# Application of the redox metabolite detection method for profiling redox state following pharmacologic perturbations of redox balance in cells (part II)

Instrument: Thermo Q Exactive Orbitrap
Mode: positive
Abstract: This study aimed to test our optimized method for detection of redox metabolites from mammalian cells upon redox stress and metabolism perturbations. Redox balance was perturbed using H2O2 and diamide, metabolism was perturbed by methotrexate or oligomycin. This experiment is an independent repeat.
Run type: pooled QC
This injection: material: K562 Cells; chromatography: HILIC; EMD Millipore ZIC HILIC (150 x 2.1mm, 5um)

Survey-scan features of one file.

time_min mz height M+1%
8.97 244.165 5.0e5 -
8.97 230.027 4.6e5 -
8.97 178.059 4.3e5 -
8.97 433.331 3.5e5 -
8.97 371.042 2.5e5 -
8.97 112.087 1.9e5 -
8.97 299.053 1.9e5 -
9.01 174.040 1.0e6 -
9.01 72.081 9.8e5 -
9.01 502.137 8.3e5 -
9.01 145.050 6.3e5 -
9.01 239.139 5.8e5 -
9.01 377.203 5.5e5 -
9.01 237.108 5.3e5 -
9.01 338.341 3.7e5 -
9.01 386.146 3.3e5 -
9.01 427.160 3.0e5 -
9.01 524.119 2.5e5 -
9.01 517.121 2.2e5 -
9.01 97.028 2.2e5 -
9.01 124.024 2.2e5 -
9.01 205.086 1.8e5 -
9.01 119.086 1.5e5 -
9.04 235.634 8.0e5 -
9.04 214.091 4.4e5 -
9.04 248.035 3.8e5 -
9.04 171.055 3.4e5 -
9.04 163.060 3.3e5 -
9.04 336.086 2.6e5 -
9.04 209.077 2.4e5 -
9.04 372.065 2.0e5 -
9.04 161.096 1.4e5 -
9.08 686.098 1.0e6 31
9.08 279.101 3.2e5 -
9.08 79.021 2.0e5 -
9.11 151.048 5.3e5 -
9.11 147.065 4.8e5 -
9.11 625.738 4.0e5 -
9.11 358.164 3.9e5 -
9.11 177.123 3.9e5 -
9.11 428.036 3.8e5 -
9.11 277.199 3.5e5 -
9.11 272.171 3.1e5 -
9.11 123.040 1.6e5 -
9.15 147.124 9.4e5 -
9.15 147.067 9.2e5 -
9.15 144.982 8.4e5 -
9.15 130.089 7.2e5 -
9.15 73.789 7.0e5 -
9.15 524.058 4.1e5 -
9.15 309.048 2.7e5 -
9.15 163.133 2.6e5 -
9.15 129.848 2.3e5 -
9.15 130.253 2.2e5 -
9.15 85.052 2.1e5 -
9.15 122.096 1.7e5 -
9.18 171.076 1.0e6 -
9.18 293.145 5.4e5 -
9.18 789.129 5.3e5 -
9.18 92.016 5.2e5 -
9.18 190.119 4.3e5 -
9.18 102.074 3.1e5 -
9.18 277.103 3.0e5 -
9.22 647.134 8.1e5 -
9.22 130.090 7.4e5 -
9.22 130.058 6.8e5 -
9.22 152.047 4.3e5 -
9.22 130.065 3.5e5 -
9.22 220.082 3.4e5 -
9.22 252.997 3.1e5 -
9.26 147.086 8.2e5 -
9.26 143.048 5.2e5 -
9.26 130.011 5.1e5 -
9.26 149.083 4.5e5 -
9.26 112.039 3.8e5 -
9.29 376.051 9.9e5 -
9.29 108.011 8.6e5 -
9.29 253.032 8.0e5 -
9.29 127.021 6.4e5 -
9.29 147.030 6.3e5 -
9.29 85.028 5.3e5 -
9.29 883.148 5.1e5 -
9.29 313.143 4.0e5 -
9.29 503.062 3.2e5 -
9.29 635.115 3.2e5 -
9.29 167.048 2.0e5 -
9.33 758.132 9.2e5 -
9.33 133.056 7.2e5 -
9.33 126.017 6.6e5 -
9.33 383.090 6.6e5 -
9.33 116.071 6.4e5 -
9.33 708.129 4.6e5 -
9.33 458.101 4.1e5 -
9.33 420.319 3.9e5 -
9.33 753.089 2.6e5 -
9.33 133.020 2.3e5 -
9.33 876.108 2.1e5 -
9.33 98.024 1.7e5 -
9.36 134.058 9.9e5 -
9.36 159.029 9.7e5 -
9.36 265.114 6.0e5 -
9.36 323.144 4.8e5 -
9.36 377.029 4.3e5 -
9.36 483.109 3.6e5 -
9.36 127.019 3.5e5 -
9.36 88.059 3.4e5 -
9.36 833.144 3.3e5 -
9.36 156.070 2.8e5 -
9.36 176.103 2.7e5 -
9.36 195.123 2.7e5 -
9.36 115.039 2.7e5 -
9.36 628.076 2.5e5 -
9.36 395.024 2.4e5 -
9.36 70.029 2.4e5 -
9.36 233.077 2.1e5 -
9.36 627.080 1.8e5 -
9.36 304.113 1.8e5 -
9.36 168.069 1.7e5 -
9.36 537.166 1.1e5 -
9.40 398.033 9.9e5 -
9.40 113.023 8.2e5 -
9.40 204.044 7.6e5 -
9.40 72.044 7.6e5 -
9.40 266.087 7.3e5 -
9.40 111.008 6.6e5 -
9.40 133.067 6.4e5 -
9.40 273.018 5.2e5 -
9.40 391.018 5.0e5 -
9.40 281.061 4.4e5 -
9.40 210.061 3.7e5 -
9.40 249.185 3.6e5 -
9.40 244.165 3.2e5 -
9.40 368.082 3.0e5 -
9.40 361.171 2.6e5 -
9.40 449.051 2.5e5 -
9.40 301.114 2.3e5 -
9.40 525.044 2.0e5 -
9.40 97.028 1.6e5 -
9.40 136.022 1.2e5 -
9.40 139.050 1.2e5 -
9.43 375.040 9.1e5 -
9.43 190.071 7.4e5 -
9.43 567.050 6.4e5 24
9.43 868.367 5.0e5 66
9.43 170.096 4.5e5 -
9.43 387.035 3.9e5 -
9.43 101.060 3.5e5 -
9.43 328.011 3.4e5 -
9.43 88.076 3.1e5 -
9.43 330.008 2.9e5 -
9.43 204.134 2.6e5 -
9.43 231.097 2.5e5 -
9.43 398.021 2.3e5 -
9.43 449.037 2.2e5 -
9.43 161.128 1.8e5 -
9.43 191.164 1.4e5 -
9.43 101.017 1.3e5 -
9.43 151.097 1.2e5 -
9.43 189.087 1.1e5 -
9.47 551.073 5.9e5 -
9.47 375.053 5.8e5 -
9.47 361.057 5.0e5 -
9.47 232.043 3.9e5 -
9.47 190.107 3.9e5 -
9.47 516.033 3.7e5 -
9.47 500.056 3.7e5 -
9.47 284.029 3.2e5 -
9.47 222.097 3.0e5 -
9.47 133.068 3.0e5 -
9.47 263.087 3.0e5 -
9.47 391.193 2.8e5 -
9.47 378.083 2.6e5 -
9.47 214.986 2.5e5 -
9.47 111.075 2.2e5 -
9.47 119.090 2.0e5 -
9.47 276.998 2.0e5 -
9.47 194.118 2.0e5 -
9.47 163.133 1.9e5 -
9.47 416.067 1.9e5 -
9.47 158.081 1.8e5 -
9.47 258.054 1.8e5 -
9.47 210.087 1.6e5 -
9.47 214.995 1.6e5 -
9.47 228.111 1.6e5 -
9.47 100.076 1.6e5 -
9.47 174.992 1.5e5 -
9.47 544.174 1.5e5 -
9.47 83.060 1.4e5 -
9.47 169.986 1.3e5 -
9.47 74.060 1.3e5 -
9.47 425.044 1.3e5 -
9.47 83.271 1.0e5 -
9.50 333.176 8.8e5 -
9.50 162.076 5.3e5 -
9.50 146.980 4.3e5 -
9.50 267.097 4.0e5 -
9.50 365.105 3.3e5 -
9.50 219.097 3.1e5 -
9.50 367.005 3.0e5 -
9.50 274.103 3.0e5 -
